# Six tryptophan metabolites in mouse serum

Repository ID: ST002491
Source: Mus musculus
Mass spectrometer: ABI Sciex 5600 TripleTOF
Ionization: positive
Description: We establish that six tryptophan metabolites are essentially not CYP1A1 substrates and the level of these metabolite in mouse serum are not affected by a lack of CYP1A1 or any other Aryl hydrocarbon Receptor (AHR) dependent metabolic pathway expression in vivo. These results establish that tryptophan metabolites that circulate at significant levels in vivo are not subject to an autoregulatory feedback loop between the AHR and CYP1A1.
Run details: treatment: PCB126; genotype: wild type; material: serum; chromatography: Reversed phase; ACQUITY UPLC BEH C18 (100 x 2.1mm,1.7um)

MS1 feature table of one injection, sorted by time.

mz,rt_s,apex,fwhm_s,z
186.9803,10,1.2e2,45,-
503.2839,12,3.2e2,10,-
460.2586,12,2.1e2,10,-
388.2033,12,1.9e2,17,-
138.9707,12,1.3e2,48,-
237.9372,12,1.0e2,24,-
121.9700,12,6.7e1,10,-
244.1241,14,1.1e2,24,-
310.2302,22,1.5e2,12,-
199.0580,22,1.4e2,36,-
261.1274,22,1.1e2,36,-
411.7566,22,8.4e1,17,-
67.0213,22,8.2e1,24,-
414.7431,22,6.6e1,24,-
561.3241,24,2.8e2,19,-
195.1215,24,2.4e2,12,-
382.7890,24,2.2e2,31,-
230.8902,24,2.0e2,19,-
699.4902,24,1.9e2,12,-
237.8646,24,1.9e2,29,-
600.4349,24,1.8e2,14,-
423.2570,24,1.6e2,24,-
256.0785,24,1.6e2,19,-
301.1388,24,1.4e2,19,-
713.4725,24,1.3e2,17,-
193.1203,24,1.1e2,45,-
397.2264,24,1.0e2,43,-
187.9234,24,9.6e1,14,-
279.0933,26,1.8e2,38,-
322.8701,26,1.2e2,31,-
528.3737,26,1.1e2,33,-
125.9658,26,6.2e1,14,-
277.8593,29,9.7e1,12,-
446.2810,29,9.6e1,36,-
108.9599,29,5.3e1,14,-
155.9723,31,5.2e1,24,-
509.3312,33,1.7e2,17,-
355.0710,33,1.5e2,29,-
655.4266,33,1.5e2,40,-
276.8929,33,1.4e2,24,-
330.8470,33,8.6e1,21,-
214.9141,33,7.5e1,12,-
575.3412,36,3.1e2,12,-
432.2635,36,2.4e2,29,-
136.9246,36,1.8e2,21,-
234.9463,36,1.6e2,19,-
373.0996,36,1.5e2,33,-
314.1654,36,1.5e2,24,-
331.8151,36,1.4e2,19,-
285.8801,36,1.4e2,17,-
820.8709,36,1.3e2,26,-
294.1961,36,1.2e2,24,-
445.1204,36,1.2e2,43,-
185.1152,36,1.1e2,21,-
347.8201,36,1.1e2,21,-
197.8998,36,1.0e2,14,-
205.0870,36,6.6e1,17,-
542.3927,38,1.7e2,21,-
213.0732,38,1.5e2,33,-
256.1231,41,6.2e1,31,-
567.3728,43,1.9e2,21,-
657.4757,43,1.4e2,21,-
358.1990,43,1.1e2,12,-
481.3026,43,1.0e2,45,-
372.2088,43,9.3e1,29,-
228.0917,43,9.0e1,21,-
299.1792,43,8.9e1,17,-
287.8895,43,8.8e1,19,-
123.0433,43,8.3e1,26,-
534.3342,45,4.6e2,10,-
403.2341,45,4.0e2,17,-
563.3766,45,3.6e2,14,-
599.4373,45,3.3e2,10,-
542.3974,45,2.9e2,14,-
338.2219,45,2.7e2,14,-
410.2820,45,2.5e2,24,-
821.3706,45,2.2e2,14,-
476.2920,45,2.1e2,12,-
277.0955,45,2.1e2,10,-
249.1806,45,2.0e2,14,-
253.1826,45,1.8e2,24,-
140.9915,45,1.6e2,40,-
239.0898,45,1.6e2,19,-
412.2914,45,1.5e2,24,-
619.3667,45,1.4e2,40,-
354.2491,45,1.3e2,24,-
306.8910,45,1.3e2,21,-
663.4300,45,1.2e2,14,-
460.2602,45,1.2e2,21,-
238.9306,45,1.2e2,21,-
357.1521,45,1.1e2,26,-
80.0495,45,1.0e2,21,-
371.1672,45,7.4e1,17,-
194.1170,50,5.5e2,10,-
122.9638,52,2.8e2,14,-
256.0811,52,1.4e2,12,-
169.0946,60,1.2e3,14,-
119.0883,67,1.4e3,17,-
176.1022,67,1.3e3,7,-
431.2602,71,1.0e3,40,-
170.0381,74,1.4e3,19,-
145.0494,74,5.0e2,19,-
78.7779,76,1.3e3,10,-
447.2926,76,9.5e2,17,-
371.2069,76,6.7e2,21,-
279.1212,79,1.7e3,10,-
359.2042,79,1.2e3,57,-
142.9390,81,7.9e2,24,-
98.9837,81,7.7e2,38,-
243.1224,81,7.3e2,31,-
409.2810,81,7.3e2,21,-
147.1135,81,7.0e2,10,-
53.0131,81,5.2e2,48,-
429.2472,81,3.4e2,31,-
164.9202,83,1.1e3,24,-
329.1931,83,1.1e3,50,-
401.2149,83,7.0e2,43,-
343.1688,83,5.8e2,24,-
533.3303,83,4.4e2,19,-
445.2773,86,4.6e2,36,-
568.9541,86,4.3e2,14,-
332.2118,86,3.5e2,38,-
215.1268,88,6.5e2,17,-
387.2367,88,6.4e2,43,-
325.0201,88,5.7e2,21,-
429.0014,88,3.3e2,19,-
315.0211,88,3.0e2,17,-
293.0711,90,5.6e2,19,-
203.9918,90,5.2e2,14,-
231.9869,90,5.1e2,19,-
338.0290,90,5.0e2,10,-
185.0303,90,4.9e2,17,-
265.0228,90,4.2e2,24,-
302.0097,90,3.7e2,17,-
402.0095,90,2.9e2,14,-
279.1789,90,2.0e2,17,-
185.9850,93,5.8e2,19,-
226.9560,93,5.3e2,21,-
198.0959,93,3.8e2,17,-
202.9897,93,3.4e2,17,-
297.0302,93,3.4e2,14,-
128.9863,93,3.2e2,17,-
295.0692,93,2.6e2,17,-
55.0103,93,2.4e2,14,-
177.9922,95,1.2e3,24,-
242.9286,95,5.6e2,19,-
353.9351,95,5.6e2,14,-
115.9574,95,4.3e2,17,-
451.9000,95,3.4e2,19,-
127.0384,95,3.1e2,19,-
316.1809,95,2.8e2,14,-
512.3441,95,2.1e2,14,-
191.0197,95,1.8e2,12,-
219.0179,98,1.3e3,14,-
316.9859,98,1.3e3,21,-
113.9632,98,9.6e2,45,-
336.9824,98,6.4e2,29,-
206.9946,98,6.4e2,19,-
113.0208,98,5.7e2,24,-
188.9847,98,5.5e2,19,-
161.9606,98,4.0e2,24,-
133.9660,98,4.0e2,19,-
292.9932,98,3.6e2,21,-
205.0337,98,3.6e2,17,-
139.0237,98,3.4e2,14,-
110.0101,98,3.3e2,24,-
157.9892,98,3.2e2,17,-
157.0335,98,3.1e2,17,-
116.9628,98,2.5e2,14,-
173.0118,98,2.3e2,12,-
331.9518,100,1.3e3,21,-
309.0496,100,1.2e3,24,-
332.9578,100,1.1e3,21,-
301.0083,100,1.1e3,21,-
291.9880,100,8.0e2,29,-
201.0065,100,6.2e2,17,-
317.9819,100,3.8e2,12,-
210.9776,100,3.6e2,21,-
152.0542,100,3.1e2,21,-
273.1091,100,2.6e2,21,-
430.9332,100,2.5e2,19,-
249.0453,100,2.4e2,14,-
59.0490,100,2.4e2,21,-
175.0450,100,2.3e2,12,-
285.2781,102,7.4e2,21,-
174.9922,102,5.8e2,26,-
162.0760,102,5.6e2,33,-
110.9749,102,5.0e2,26,-
338.9693,102,4.4e2,19,-
151.0615,102,4.1e2,14,-
180.9347,102,3.6e2,17,-
255.1203,102,3.4e2,31,-
422.9904,102,3.3e2,19,-
140.9868,102,2.8e2,19,-
144.9583,102,2.6e2,12,-
56.0491,102,2.4e2,14,-
149.0237,102,2.3e2,26,-
271.1522,105,1.0e3,19,-
505.3342,105,5.6e2,57,-
190.9631,105,5.2e2,24,-
285.1295,105,4.9e2,45,-
159.0134,105,4.0e2,29,-
360.9511,105,3.7e2,14,-
570.3893,105,3.7e2,17,-
189.9908,105,3.1e2,14,-
352.0094,107,1.8e3,14,-
262.9851,107,8.5e2,10,-
247.0129,107,4.8e2,10,-
231.0358,107,4.2e2,14,-
201.9560,107,2.6e2,40,-
280.1397,109,1.2e3,12,-
334.0445,109,1.2e3,10,-
245.0777,109,9.2e2,10,-
326.0578,109,8.1e2,10,-
262.1286,109,7.2e2,12,-
269.1350,109,2.8e2,17,-
113.0343,112,1.7e3,10,-
130.0499,112,1.7e3,10,-
666.0720,112,1.6e3,14,-
278.5734,112,1.3e3,12,-
380.0044,112,1.3e3,12,-
212.0532,112,1.2e3,10,-
556.1388,112,8.7e2,14,-
257.1364,112,8.4e2,45,-
304.1504,112,7.9e2,7,-
211.0937,112,3.1e2,26,-
241.1554,114,1.4e3,12,-
162.9980,114,1.3e3,10,-
213.9805,114,1.2e3,10,-
189.9562,114,1.0e3,10,-
410.0043,114,1.0e3,14,-
353.0166,114,9.6e2,17,-
73.0283,114,6.5e2,7,-
299.1467,114,6.1e2,17,-
321.0676,114,5.7e2,14,-
351.2391,114,5.1e2,36,-
429.2412,114,5.0e2,21,-
270.9229,114,4.8e2,14,-
217.9520,114,4.8e2,12,-
371.1012,114,4.7e2,45,-
199.0939,114,4.5e2,31,-
357.1889,114,4.5e2,29,-
394.9593,114,4.3e2,12,-
233.1136,114,2.9e2,10,-
591.3760,114,2.7e2,31,-
374.2243,114,2.6e2,19,-
330.1972,114,2.2e2,24,-
137.0457,117,1.1e3,10,-
225.0852,117,8.6e2,10,-
380.0412,117,6.9e2,10,-
210.0378,117,6.1e2,10,-
227.0892,117,3.3e2,40,-
304.9307,117,3.0e2,14,-
291.0715,119,1.2e3,14,-
511.3477,119,7.2e2,43,-
291.1073,119,5.7e2,17,-
185.0929,119,5.3e2,10,-
428.0823,119,4.1e2,17,-
171.0650,119,4.0e2,29,-
599.4390,119,2.9e2,24,-
116.0707,121,1.1e3,10,-
69.0695,121,9.6e2,10,-
203.9716,121,7.9e2,14,-
483.3544,121,6.5e2,21,-
127.0368,121,5.4e2,12,-
324.2365,121,3.9e2,14,-
426.3131,121,3.8e2,33,-
407.1156,121,3.4e2,19,-
115.0754,121,2.8e2,24,-
185.0432,124,8.5e2,19,-
415.0910,124,8.3e2,19,-
164.9199,124,8.1e2,10,-
410.2800,124,7.5e2,17,-
541.3924,124,6.0e2,19,-
149.0203,124,4.5e2,19,-
221.0927,126,7.5e2,19,-
366.2469,126,7.1e2,19,-
627.4344,126,6.4e2,36,-
547.3455,126,6.3e2,21,-
199.0909,126,6.2e2,10,-
291.9501,126,5.8e2,21,-
447.2067,126,5.7e2,10,-
583.4061,126,4.2e2,55,-
85.8322,126,3.8e2,17,-
55.0064,126,3.3e2,19,-
61.0078,126,2.9e2,14,-
176.0667,128,9.7e2,17,-
437.0666,128,6.7e2,14,-
337.2207,128,5.9e2,17,-
322.2244,128,4.4e2,14,-
162.0536,128,2.7e2,17,-
69.0104,128,2.5e2,12,-
128.0708,131,1.8e3,10,-
87.0995,131,1.5e3,19,-
569.3907,131,8.5e2,12,-
251.1865,131,7.8e2,95,-
395.2649,131,7.1e2,50,-
191.0813,131,4.4e2,24,-
236.9430,131,3.7e2,26,-
391.2851,133,1.3e3,192,-
352.2346,133,9.6e2,19,-
316.1386,133,8.0e2,29,-
327.1772,133,6.1e2,21,-
211.0946,133,5.1e2,76,-
193.9277,133,4.9e2,26,-
316.1824,133,4.6e2,26,-
115.9639,133,1.4e2,33,-
467.3219,136,9.6e2,59,-
303.1133,136,5.8e2,17,-
143.9588,136,4.6e2,57,-
339.1562,136,4.2e2,31,-
169.0469,138,5.0e2,10,-
217.1171,138,2.6e2,19,-
161.9706,138,2.5e2,55,-
233.9829,138,2.3e2,40,-
279.0935,138,2.3e2,10,-
161.0954,138,2.1e2,7,-
202.9979,138,1.3e2,26,-
343.0635,140,6.4e2,21,-
371.1049,140,2.2e2,17,-
233.1122,140,1.3e2,12,-
73.9445,140,1.3e2,43,-
130.1589,140,1.2e2,50,-
285.0831,143,3.9e2,21,-
641.1551,143,3.3e2,40,-
210.9262,143,2.5e2,50,-
321.0812,143,2.5e2,14,-
164.9210,143,2.2e2,40,-
153.0400,145,4.0e2,24,-
347.1564,145,3.4e2,26,-
145.9544,145,1.9e2,45,-
128.9698,145,1.9e2,52,-
332.9568,145,1.6e2,29,-
385.2198,145,1.5e2,10,-
278.5715,145,1.2e2,12,-
239.2376,145,1.2e2,38,-
192.0329,145,8.8e1,19,-
281.1496,145,8.5e1,14,-
409.2802,147,6.4e2,219,-
447.2955,147,4.0e2,17,-
396.2656,147,2.2e2,17,-
553.3584,147,2.0e2,12,-
173.0302,147,1.6e2,14,-
379.2340,147,1.3e2,17,-
481.3052,147,1.1e2,24,-
186.9803,147,8.8e1,14,-
338.8433,147,8.4e1,21,-
426.3130,150,3.0e2,55,-
204.9795,150,2.3e2,14,-
213.0703,150,2.1e2,26,-
699.4871,150,1.9e2,24,-
245.0998,150,1.9e2,12,-
443.2642,150,1.7e2,14,-
127.0366,150,1.5e2,33,-
221.1523,150,1.5e2,24,-
296.1608,150,1.4e2,14,-
584.4108,150,1.3e2,10,-
642.1563,150,1.1e2,12,-
200.0982,150,1.1e2,10,-
194.9506,150,8.8e1,10,-
326.0577,150,8.6e1,12,-
189.0070,152,2.3e2,17,-
155.0019,152,1.9e2,21,-
162.0570,152,1.0e2,26,-
469.1060,155,4.1e2,31,1
388.2386,155,1.0e2,43,-
279.1819,157,2.8e2,36,-
570.3920,157,2.2e2,62,-
542.3952,157,2.0e2,43,-
405.2847,157,1.6e2,33,-
224.0535,157,1.5e2,29,-
198.0774,157,1.5e2,19,-
442.3371,157,1.4e2,24,-
487.2931,157,1.1e2,21,-
281.0526,157,9.6e1,31,-
101.0034,157,7.3e1,36,-
329.1941,159,1.1e3,487,-
255.1211,159,5.1e2,93,-
599.4360,159,4.1e2,17,-
159.9641,159,3.5e2,43,-
473.2691,159,3.3e2,10,-
367.1507,159,3.1e2,19,-
597.3830,159,3.1e2,17,-
275.1638,159,2.8e2,21,-
437.2748,159,2.7e2,24,-
495.3175,159,2.5e2,12,-
476.2913,159,2.4e2,12,-
142.9614,159,2.4e2,55,-
365.2541,159,2.3e2,12,-
393.2969,159,2.3e2,33,-
414.2705,159,2.2e2,12,-
257.1005,159,2.2e2,19,-
294.8597,159,2.2e2,12,-
131.9675,159,2.0e2,36,-
338.2213,159,1.7e2,29,-
575.3433,159,1.5e2,21,-
504.3281,159,1.4e2,31,-
223.0636,159,1.3e2,40,-
175.1187,159,1.3e2,31,-
187.9251,159,1.3e2,24,-
